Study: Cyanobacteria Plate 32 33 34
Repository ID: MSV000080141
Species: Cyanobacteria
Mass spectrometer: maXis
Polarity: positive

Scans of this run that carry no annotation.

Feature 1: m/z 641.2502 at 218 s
(107.0479 445)
(195.0034 363)
(212.0326 434)
(245.1522 261)
(329.1866 316)
(331.1886 9999)
(332.1932 1514)
(333.1489 255)
(333.2014 1597)
(334.2076 486)
(335.2196 992)
(352.0610 541)
(354.0633 316)
(357.1108 302)
(370.0703 566)
(479.1328 431)
(497.1338 294)
(524.1705 313)
(525.1696 327)
(623.2355 695)
(625.2482 387)
(641.2456 1008)

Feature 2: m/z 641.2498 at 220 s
(161.1310 313)
(188.0517 323)
(195.0093 476)
(212.0274 448)
(329.1699 372)
(331.1880 9999)
(332.1905 2571)
(333.2025 2445)
(334.2052 550)
(335.2173 1489)
(336.2221 534)
(352.0581 402)
(370.0703 430)
(481.1246 319)
(524.1682 381)
(527.1752 341)
(565.2401 289)
(584.2512 301)
(594.2409 301)
(623.2438 519)
(625.2655 338)
(641.2521 718)

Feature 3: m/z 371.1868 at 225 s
(115.0490 392)
(125.0984 392)
(131.0873 382)
(268.2627 9999)
(269.2655 1321)
(270.2743 366)
(331.1865 588)
(333.2025 933)
(334.2089 330)
(335.2164 1506)
(336.2175 644)
(369.1663 712)
(371.1922 876)

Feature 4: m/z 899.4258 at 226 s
(180.1024 344)
(220.0021 1218)
(417.2155 1340)
(430.1998 424)
(461.2071 9999)
(461.3038 349)
(462.2092 2325)
(463.2033 2468)
(464.1581 334)
(491.2224 699)

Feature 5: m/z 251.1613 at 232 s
(91.0560 715)
(105.0697 568)
(147.1143 1171)
(172.0950 543)
(251.1614 9999)

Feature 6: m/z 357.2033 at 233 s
(145.0993 460)
(195.1127 389)
(197.1243 648)
(211.1501 613)
(215.1373 672)
(245.1227 418)
(278.1858 613)
(281.1395 395)
(283.2081 465)
(297.1448 525)
(297.1703 890)
(298.1504 525)
(299.2065 648)
(301.2132 589)
(302.2255 483)
(337.1764 601)
(339.1883 536)
(355.1885 4567)
(357.2029 9999)

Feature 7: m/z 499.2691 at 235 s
(195.0033 633)
(253.1099 489)
(267.1246 633)
(268.1112 838)
(269.2031 553)
(273.1433 1369)
(274.1368 365)
(499.2706 9999)

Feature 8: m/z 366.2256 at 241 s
(159.1242 386)
(266.1771 369)
(284.1816 925)
(291.1965 509)
(306.2065 2364)
(366.2237 9999)

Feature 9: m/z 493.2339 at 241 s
(209.9814 3122)
(210.9847 349)
(223.1656 1170)
(251.1614 549)
(306.2413 1065)
(307.2403 749)
(344.1928 355)
(355.1947 405)
(415.2014 821)
(417.2291 499)
(491.2825 887)
(493.2344 9999)

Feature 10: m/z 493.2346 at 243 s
(131.0831 495)
(209.9834 1709)
(306.2403 676)
(373.1957 544)
(415.2126 962)
(431.2081 655)
(491.2246 823)
(493.2355 9999)

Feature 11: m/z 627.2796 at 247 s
(167.0702 455)
(281.2243 705)
(335.2138 1282)
(423.2199 692)
(435.2238 448)
(449.2014 628)
(507.2412 641)
(527.2568 685)
(549.2470 423)
(567.2592 2556)
(568.2586 1838)
(609.2726 435)
(624.0316 525)
(624.2502 673)
(627.2777 9999)

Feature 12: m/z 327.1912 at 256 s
(109.0652 313)
(111.0455 344)
(119.0842 321)
(131.0860 280)
(133.0992 406)
(137.0599 5190)
(138.0627 497)
(151.0728 303)
(161.0964 362)
(175.1114 305)
(176.1191 308)
(203.1769 318)
(213.1624 287)
(221.1892 305)
(231.1722 551)
(241.1569 383)
(249.1828 1069)
(277.1794 9999)
(278.1826 1560)
(279.1851 442)
(295.1902 543)
(308.2557 300)

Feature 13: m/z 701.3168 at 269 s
(107.0901 1257)
(153.0585 1508)
(165.1264 1973)
(166.0691 1470)
(280.1346 1431)
(313.1870 2166)
(353.2081 1296)
(383.2099 1915)
(388.1455 1741)
(413.2360 1896)
(468.2396 2012)
(469.1642 6016)
(470.1674 3016)
(486.1672 1760)
(541.2137 3075)
(542.2222 1664)
(543.2230 1915)
(698.4220 1973)
(699.4302 1954)
(701.3134 9999)

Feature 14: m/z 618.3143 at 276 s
(195.1161 2044)
(225.1128 2300)
(261.1093 3674)
(475.9907 3195)
(478.0039 2236)
(558.0138 6518)
(615.2437 2300)
(618.3107 9999)

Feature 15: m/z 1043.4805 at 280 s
(160.1174 372)
(205.0876 387)
(213.0880 376)
(231.0928 368)
(299.1612 360)
(325.1748 727)
(336.1676 387)
(337.1743 923)
(369.1941 376)
(396.1862 524)
(397.1973 1048)
(413.1893 892)
(445.2150 540)
(446.2342 466)
(456.2067 325)
(457.2203 532)
(473.2145 708)
(475.2054 403)
(528.2697 325)
(533.2357 9999)
(534.2407 2785)
(535.2384 356)

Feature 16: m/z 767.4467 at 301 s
(117.0692 621)
(129.0638 638)
(134.0953 997)
(135.0222 690)
(149.0609 577)
(166.0722 726)
(181.0898 1529)
(290.1575 2193)
(316.1690 1145)
(344.1979 716)
(373.2085 1285)
(374.2134 9999)
(374.2701 1136)
(375.2191 2656)
(376.2235 1328)
(379.2413 1180)
(392.2132 664)
(425.2266 987)
(533.2377 1075)
(534.2312 594)
(765.4084 944)
(767.4454 1853)

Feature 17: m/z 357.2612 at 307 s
(105.0703 156)
(107.0703 162)
(109.0996 160)
(116.0594 273)
(132.0838 149)
(152.0513 186)
(166.0648 223)
(297.1882 193)
(328.2132 152)
(357.2612 9999)

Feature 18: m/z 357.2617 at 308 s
(105.0694 145)
(107.0841 137)
(134.1089 112)
(138.0365 125)
(140.0499 218)
(143.0864 125)
(152.0526 173)
(166.0697 403)
(169.1008 121)
(173.1287 121)
(181.1003 112)
(355.1849 187)
(357.2609 9999)

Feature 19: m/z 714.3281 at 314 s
(145.1072 507)
(202.1444 546)
(217.1045 752)
(224.1014 871)
(267.0578 823)
(382.2217 863)
(469.1674 665)
(482.2537 720)
(555.2333 1647)
(556.2424 681)
(711.3557 522)
(714.3294 9999)

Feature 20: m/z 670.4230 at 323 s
(375.1794 922)
(667.3915 1307)
(670.4216 9999)

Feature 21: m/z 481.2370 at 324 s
(179.0263 1071)
(180.0137 228)
(189.1622 238)
(197.0375 8710)
(198.0241 1015)
(199.0319 398)
(215.0503 294)
(223.0182 286)
(241.0288 1172)
(243.0287 289)
(292.2244 281)
(421.2150 9999)
(422.2181 1442)
(423.2155 851)
(425.2296 212)
(481.2353 1461)

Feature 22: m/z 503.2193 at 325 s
(152.0124 310)
(176.0128 348)
(220.0021 253)
(261.0335 352)
(263.0122 367)
(265.1781 633)
(432.2212 310)
(441.1985 208)
(443.1979 1703)
(444.1989 374)
(445.2075 291)
(503.2187 9999)

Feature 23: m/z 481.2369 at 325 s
(133.1015 215)
(179.0263 961)
(189.1644 265)
(197.0376 9999)
(198.0238 1102)
(198.0381 1102)
(199.0325 626)
(207.1723 365)
(215.0482 395)
(223.0204 308)
(241.0284 1512)
(242.0293 356)
(292.2284 215)
(421.2152 8197)
(422.2186 1983)
(423.2158 879)
(424.2130 343)
(425.2306 242)
(481.2339 1777)

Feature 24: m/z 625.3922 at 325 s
(159.1179 953)
(271.1739 541)
(291.1975 661)
(331.9577 764)
(393.9701 790)
(485.2508 721)
(539.9991 1373)
(565.2402 824)
(607.2789 944)
(622.0281 6113)
(623.0365 1450)
(623.2504 858)
(625.3919 9999)

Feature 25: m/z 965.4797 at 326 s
(407.2170 482)
(425.2297 3313)
(425.2995 752)
(426.2305 1886)
(443.1973 1929)
(444.2040 702)
(485.2520 3227)
(486.2531 865)
(503.2177 9999)
(504.2213 2269)
(505.2199 645)
(963.5116 482)

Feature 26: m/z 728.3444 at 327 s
(152.0547 292)
(182.0797 353)
(182.1171 422)
(246.1534 276)
(289.1885 333)
(473.1935 300)
(475.2199 316)
(485.2505 304)
(496.2787 661)
(529.1880 256)
(569.2607 1573)
(728.3441 9999)

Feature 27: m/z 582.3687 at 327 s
(243.1144 2241)
(289.1755 1202)
(374.2164 1275)
(399.2574 1548)
(582.3667 9999)

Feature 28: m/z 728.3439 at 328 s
(149.0993 294)
(166.0644 191)
(178.1170 436)
(182.1133 576)
(195.1070 300)
(246.1686 251)
(273.1507 217)
(306.1570 217)
(360.1944 205)
(496.2750 439)
(569.2512 893)
(570.2601 813)
(571.2540 242)
(643.3489 325)
(728.3434 9999)

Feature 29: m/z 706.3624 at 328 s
(114.0915 2846)
(128.1141 322)
(142.0862 9999)
(143.0871 970)
(182.1164 684)
(206.1251 339)
(215.1364 262)
(216.0999 1448)
(217.1024 296)
(239.1447 322)
(241.1058 259)
(256.1552 6108)
(257.1558 1398)
(259.1981 355)
(277.2116 335)
(313.2100 369)
(341.2075 9228)
(342.2100 1258)
(502.2915 6396)
(503.2949 1421)
(504.3021 305)
(706.3638 1219)

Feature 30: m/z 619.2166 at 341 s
(204.9760 3305)
(353.9596 3305)
(358.2276 2903)
(370.9515 2741)
(373.9633 3105)
(393.9674 3386)
(475.9959 4314)
(477.9872 2783)
(540.0091 6772)
(558.0009 2702)
(576.1942 3508)
(604.1930 4677)
(619.2161 9999)

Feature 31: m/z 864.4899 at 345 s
(170.0623 612)
(401.1617 406)
(454.1690 382)
(515.2238 388)
(581.2736 1329)
(582.2823 541)
(654.4497 529)
(710.3563 1135)
(711.3555 1082)
(864.4914 9999)

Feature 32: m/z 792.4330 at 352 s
(159.1168 440)
(354.2389 633)
(369.2536 447)
(416.2298 747)
(532.3353 420)
(549.2802 694)
(581.3088 2027)
(582.3176 934)
(789.4378 887)
(790.4300 714)
(792.4333 9999)

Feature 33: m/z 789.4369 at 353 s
(174.0883 1030)
(353.2391 1520)
(549.2853 1847)
(581.3126 6664)
(582.3269 1699)
(787.4504 1127)
(789.4310 9999)

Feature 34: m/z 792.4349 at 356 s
(138.0687 90)
(149.0929 88)
(221.1590 95)
(339.1858 88)
(416.2215 84)
(419.2391 87)
(481.2024 94)
(492.2188 69)
(518.3206 73)
(549.2851 543)
(550.2886 316)
(551.2847 67)
(581.3136 854)
(582.3124 459)
(583.3207 123)
(583.3928 87)
(584.3234 90)
(686.3531 120)
(761.4007 70)
(789.4435 127)
(790.4585 75)
(792.4354 9999)

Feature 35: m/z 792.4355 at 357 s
(287.2000 98)
(325.0910 96)
(408.2181 114)
(459.2354 86)
(474.2991 124)
(518.3295 63)
(530.3624 71)
(532.3401 187)
(533.3372 68)
(549.2880 659)
(550.2885 289)
(551.2770 66)
(581.3109 1026)
(582.3169 394)
(583.3187 159)
(584.3115 84)
(670.3544 71)
(680.3828 126)
(702.3773 129)
(789.4327 96)
(790.4686 77)
(792.4360 9999)

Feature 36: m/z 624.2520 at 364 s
(287.9429 703)
(331.9521 818)
(393.9720 1315)
(413.9768 948)
(477.9839 1582)
(487.2083 726)
(534.2214 1124)
(540.0076 1628)
(558.0172 795)
(561.2141 910)
(562.2328 749)
(564.2311 787)
(579.2245 765)
(592.2318 734)
(605.2329 1238)
(606.2217 1384)
(607.2090 971)
(608.2325 925)
(621.2343 7055)
(622.0284 9999)
(622.2385 4824)
(624.2460 2575)

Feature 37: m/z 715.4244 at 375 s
(149.0902 453)
(160.0730 417)
(190.1271 259)
(218.1532 384)
(232.1713 474)
(239.1751 332)
(242.1492 663)
(280.1372 449)
(303.1996 453)
(304.2094 320)
(341.2118 409)
(344.2609 344)
(369.1638 1206)
(369.2510 971)
(370.1668 279)
(370.2544 571)
(390.2001 405)
(435.2073 2571)
(436.2155 558)
(713.4146 894)
(715.4232 9999)

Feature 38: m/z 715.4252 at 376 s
(109.0997 511)
(122.0614 725)
(159.0819 589)
(163.0625 392)
(176.1042 1100)
(219.1595 648)
(247.1293 612)
(258.1606 458)
(269.0815 416)
(303.2059 826)
(369.1626 1319)
(369.2522 904)
(370.2538 446)
(371.1589 458)
(401.2344 482)
(408.2130 458)
(424.2134 470)
(435.2106 2580)
(482.3484 386)
(712.4318 416)
(713.3970 553)
(715.4249 9999)

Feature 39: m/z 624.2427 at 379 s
(99.0272 728)
(107.0490 1378)
(141.0375 2764)
(172.0784 3064)
(195.0043 1261)
(196.0091 920)
(212.0303 7453)
(213.0324 1524)
(311.0997 5874)
(312.1001 1116)
(352.0606 3104)
(357.1047 8637)
(358.1062 1972)
(359.1000 989)
(451.1290 3837)
(452.1308 1313)
(479.1251 1338)
(497.1344 9999)
(498.1370 2997)
(499.1330 2112)
(622.0274 3724)
(624.2424 5184)

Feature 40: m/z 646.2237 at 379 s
(342.0705 722)
(363.0669 1485)
(377.0709 373)
(387.0692 447)
(405.0652 463)
(420.0458 499)
(471.1018 468)
(473.1164 429)
(486.1333 541)
(499.1750 791)
(500.1446 579)
(502.1621 9999)
(503.1653 3079)
(504.1588 1431)
(505.1613 776)
(545.1656 419)
(546.1539 3361)
(547.1545 1337)
(548.1508 1332)
(599.2216 458)
(600.2277 437)
(646.2233 9953)

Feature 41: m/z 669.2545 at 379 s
(144.0438 633)
(145.0644 787)
(258.1440 787)
(505.2159 591)
(511.2329 682)
(523.2396 1230)
(539.2280 1456)
(553.2467 2124)
(554.2479 1244)
(555.2599 731)
(567.2169 1849)
(568.2295 984)
(578.2057 555)
(581.3073 1012)
(582.2423 3149)
(582.3348 801)
(583.2505 1125)
(595.2221 795)
(666.2986 724)
(667.2928 879)
(667.4205 626)
(669.2528 9999)

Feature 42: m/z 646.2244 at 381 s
(220.0091 255)
(342.0704 491)
(343.0749 286)
(363.0678 870)
(376.0569 206)
(420.0467 223)
(486.1357 292)
(499.1784 342)
(500.1443 209)
(501.1496 319)
(502.1628 9999)
(503.1655 2097)
(504.1593 1327)
(505.1622 285)
(519.1133 273)
(545.1698 434)
(546.1517 2407)
(547.1537 490)
(548.1483 393)
(599.2216 235)
(646.2240 7237)

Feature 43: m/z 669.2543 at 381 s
(149.0963 633)
(158.1038 565)
(178.1255 496)
(188.0523 1069)
(525.2404 649)
(535.1990 496)
(539.2341 825)
(540.2275 626)
(553.2374 771)
(554.2437 1999)
(565.2521 595)
(566.2460 801)
(567.2274 1847)
(568.2409 1091)
(581.2352 763)
(581.3029 565)
(582.2498 2130)
(583.2429 1366)
(666.3051 870)
(667.2950 657)
(667.4085 702)
(669.2541 9999)

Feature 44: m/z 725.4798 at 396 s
(125.0275 407)
(153.0889 602)
(273.1425 642)
(357.2552 390)
(374.2202 453)
(376.2296 504)
(483.2910 596)
(531.2509 613)
(543.4354 453)
(603.4462 487)
(604.4665 436)
(605.4374 831)
(663.4824 556)
(665.4601 2802)
(666.4567 797)
(723.4174 453)
(725.4799 9999)

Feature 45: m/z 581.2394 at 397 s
(252.1628 207)
(459.2196 259)
(464.2150 202)
(473.2310 248)
(475.2473 595)
(476.2307 227)
(477.2251 230)
(491.2179 386)
(493.2572 422)
(501.2290 3652)
(502.2316 868)
(503.2082 1843)
(504.2061 876)
(505.2195 248)
(519.2384 1196)
(520.2448 395)
(537.2438 1592)
(539.2534 202)
(545.2162 463)
(563.2246 925)
(564.2253 455)
(581.2383 9999)

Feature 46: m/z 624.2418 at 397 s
(99.0252 1708)
(107.0490 1415)
(141.0369 1177)
(172.0776 2910)
(195.0046 1378)
(212.0314 6676)
(311.0988 5854)
(318.0726 785)
(352.0597 2148)
(357.1046 6663)
(358.1085 1508)
(359.1024 969)
(451.1291 3809)
(452.1279 750)
(453.1266 938)
(479.1244 2008)
(480.1252 806)
(497.1342 9999)
(498.1358 2414)
(499.1330 1287)
(622.0274 4140)
(624.2426 6047)

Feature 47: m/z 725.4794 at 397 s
(121.1003 293)
(166.0700 390)
(195.1116 594)
(215.1143 562)
(224.1085 460)
(295.1938 395)
(392.2278 594)
(423.2702 506)
(483.2868 395)
(525.3247 372)
(543.4363 390)
(544.4360 497)
(605.4385 1003)
(606.4451 669)
(610.3227 348)
(663.4957 650)
(665.4600 2907)
(666.4584 757)
(725.4789 9999)

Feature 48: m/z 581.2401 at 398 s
(459.2214 196)
(473.2325 257)
(475.2507 180)
(476.2367 209)
(486.2057 265)
(491.2131 287)
(493.2580 254)
(501.2276 3205)
(502.2323 997)
(503.2075 1658)
(504.2121 719)
(505.2147 265)
(519.2399 1393)
(520.2424 597)
(521.2217 182)
(537.2489 757)
(538.2523 450)
(539.2505 205)
(545.2213 468)
(563.2250 1315)
(564.2302 282)
(581.2401 9999)

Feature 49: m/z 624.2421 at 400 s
(99.0245 913)
(107.0489 2262)
(141.0357 1227)
(172.0789 2165)
(195.0050 1920)
(212.0304 6674)
(213.0340 955)
(238.0078 829)
(311.0990 5942)
(352.0577 1217)
(353.0616 895)
(357.1050 8838)
(358.1061 1951)
(359.1027 1102)
(451.1282 3423)
(453.1307 979)
(479.1244 2021)
(497.1340 9999)
(498.1374 2531)
(499.1303 1685)
(622.0266 5984)
(624.2424 7777)

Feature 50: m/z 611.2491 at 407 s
(130.0998 864)
(149.1317 791)
(157.1011 678)
(225.1160 613)
(487.2109 774)
(488.1811 799)
(489.1895 815)
(491.2094 1097)
(502.1954 896)
(505.2198 1202)
(506.2182 646)
(507.2649 1057)
(517.2245 589)
(533.2184 1736)
(551.2138 807)
(552.2343 1194)
(562.2201 654)
(563.2153 702)
(593.2366 969)
(594.2437 1106)
(609.3871 726)
(611.2477 9999)

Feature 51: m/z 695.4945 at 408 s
(111.0802 2208)
(128.1080 2346)
(154.0818 883)
(182.1521 1610)
(183.1006 1567)
(184.1326 2910)
(221.1356 892)
(223.1814 1134)
(224.1625 1766)
(237.1949 848)
(238.1804 1152)
(256.1881 1108)
(313.2091 684)
(313.2834 1472)
(314.2727 658)
(331.2171 892)
(440.3137 2234)
(502.2393 900)
(567.4206 753)
(692.3220 745)
(692.4440 1047)
(695.4938 9999)

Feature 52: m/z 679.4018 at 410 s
(105.0686 409)
(109.1066 421)
(223.1319 677)
(361.2064 347)
(417.2575 430)
(417.3083 430)
(459.2732 426)
(497.3570 818)
(498.3568 637)
(515.3671 868)
(557.3801 1905)
(558.3826 1297)
(559.3681 426)
(575.3865 574)
(576.3943 359)
(617.3959 1459)
(618.4016 603)
(619.3822 773)
(635.4168 475)
(636.4105 566)
(677.4012 719)
(679.4000 9999)

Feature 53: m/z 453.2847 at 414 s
(109.0613 600)
(123.0802 1001)
(125.1304 432)
(137.1327 420)
(139.0725 528)
(151.1486 714)
(161.0925 1134)
(161.1339 396)
(179.1415 498)
(180.1453 624)
(207.1751 960)
(221.1147 588)
(221.1896 9999)
(222.1954 2766)
(227.0924 702)
(236.2111 432)
(242.1023 750)
(277.2107 786)
(316.1601 648)
(319.2270 1733)
(435.2702 612)
(453.2885 1589)

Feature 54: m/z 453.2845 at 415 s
(99.0453 574)
(109.0649 622)
(111.0786 439)
(119.0828 588)
(123.0803 1991)
(124.0837 487)
(133.1004 559)
(139.0776 878)
(149.1292 468)
(151.1447 550)
(167.1117 487)
(191.1392 468)
(209.1876 554)
(221.1901 9999)
(222.1949 2030)
(223.1940 506)
(227.0925 492)
(277.2174 434)
(319.2236 1427)
(320.2279 964)
(435.2704 444)
(453.2841 2522)

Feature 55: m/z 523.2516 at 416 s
(146.0726 410)
(155.0881 326)
(261.1819 316)
(313.2191 443)
(321.1697 594)
(441.2134 490)
(447.1500 307)
(463.2174 307)
(464.1940 382)
(520.2750 500)
(523.2549 9999)

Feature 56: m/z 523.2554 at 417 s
(145.0697 59)
(147.0454 56)
(149.0452 52)
(321.1714 60)
(322.1765 130)
(323.1713 54)
(463.2038 56)
(520.2894 54)
(523.2557 9999)

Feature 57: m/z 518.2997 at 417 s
(101.0404 381)
(103.0202 1243)
(145.0677 3195)
(146.0696 480)
(147.0469 2355)
(148.0473 385)
(189.0950 1434)
(191.0733 1583)
(205.1226 410)
(221.0836 632)
(233.1203 1583)
(235.0964 569)
(239.0940 875)
(265.1121 381)
(277.1451 416)
(279.1275 581)
(309.1345 431)
(321.1733 9999)
(322.1734 2026)
(323.1743 690)
(483.2614 531)
(518.2961 538)

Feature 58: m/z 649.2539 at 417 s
(105.0698 1578)
(125.0426 585)
(133.0651 1881)
(139.0535 431)
(147.0800 457)
(167.0515 1283)
(172.0789 983)
(212.0300 2529)
(213.0331 779)
(311.0986 1243)
(357.1023 2863)
(358.1074 753)
(378.0721 1821)
(477.1458 3488)
(505.1375 1799)
(506.1448 865)
(507.1385 1000)
(523.1496 9999)
(523.2224 454)
(524.1521 3513)
(525.1464 1213)
(649.2538 2964)

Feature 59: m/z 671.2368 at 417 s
(190.1108 663)
(261.1372 375)
(275.1985 392)
(363.0651 1003)
(369.0870 461)
(379.2435 369)
(441.2321 375)
(488.1486 473)
(512.1517 761)
(525.1429 559)
(526.1629 674)
(528.1747 4218)
(529.1855 1908)
(530.1766 1130)
(531.1748 588)
(572.1627 1315)
(573.1681 738)
(668.4294 363)
(669.4102 375)
(671.2360 9999)

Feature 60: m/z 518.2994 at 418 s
(101.0430 410)
(103.0218 731)
(145.0672 2863)
(146.0699 554)
(147.0470 2981)
(148.0482 334)
(161.0993 690)
(189.0941 1723)
(190.0942 301)
(191.0726 881)
(221.0829 740)
(233.1200 2323)
(234.1201 439)
(239.0943 618)
(240.0942 394)
(279.1247 498)
(321.1725 9999)
(322.1751 2888)
(323.1738 616)
(457.1978 354)
(483.2643 400)
(518.2975 961)

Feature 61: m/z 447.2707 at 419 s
(168.0605 318)
(187.0395 1033)
(189.0347 328)
(370.2084 348)
(447.2711 9999)

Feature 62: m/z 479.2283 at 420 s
(189.0905 128)
(461.3500 83)
(479.2282 9999)

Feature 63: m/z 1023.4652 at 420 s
(104.9942 604)
(321.1810 6410)
(322.1831 1040)
(343.1615 1343)
(353.2096 698)
(381.2040 8481)
(382.2061 2839)
(403.1849 698)
(425.1658 1100)
(441.2243 9999)
(442.2267 2839)
(463.2065 8871)
(464.2104 2866)
(465.2121 946)
(484.2778 732)
(486.1967 584)
(523.2288 4282)
(524.2303 1537)
(540.1945 953)
(541.2078 973)
(605.2274 1510)
(1023.4692 6860)
